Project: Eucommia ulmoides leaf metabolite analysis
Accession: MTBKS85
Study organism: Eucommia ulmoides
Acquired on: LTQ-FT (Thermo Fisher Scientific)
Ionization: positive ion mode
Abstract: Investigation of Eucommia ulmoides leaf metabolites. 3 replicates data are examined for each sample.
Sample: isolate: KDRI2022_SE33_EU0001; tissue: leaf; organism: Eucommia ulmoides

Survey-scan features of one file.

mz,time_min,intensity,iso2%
652.202,6.03,2.3e4,-
666.209,6.03,1.6e4,-
249.037,6.03,1.5e4,-
622.219,6.03,1.2e4,-
258.110,6.07,3.5e4,-
455.102,6.07,2.5e4,-
367.121,6.07,2.5e4,-
564.192,6.07,2.1e4,-
620.204,6.07,1.6e4,-
490.160,6.07,1.2e4,-
439.142,6.10,5.2e4,-
383.085,6.10,1.6e4,-
434.187,6.10,1.3e4,-
367.121,6.13,3.9e4,-
380.108,6.13,1.4e4,-
609.272,6.18,1.4e4,-
697.217,6.18,1.3e4,-
353.076,6.21,6.3e4,-
353.081,6.21,6.0e4,-
462.168,6.21,4.8e4,-
462.177,6.21,4.5e4,-
337.103,6.21,4.4e4,-
337.107,6.21,4.1e4,-
652.238,6.21,3.2e4,-
204.085,6.21,2.5e4,-
491.163,6.21,1.6e4,-
629.250,6.24,6.6e4,-
315.129,6.24,6.2e4,-
332.148,6.24,4.5e4,-
204.084,6.24,3.5e4,-
332.153,6.24,2.8e4,-
333.129,6.24,2.7e4,-
657.245,6.24,2.5e4,-
309.998,6.24,2.2e4,-
615.175,6.24,1.7e4,-
315.122,6.24,1.3e4,-
505.160,6.24,1.3e4,-
679.227,6.26,5.8e4,-
695.202,6.26,4.8e4,-
674.272,6.26,4.4e4,-
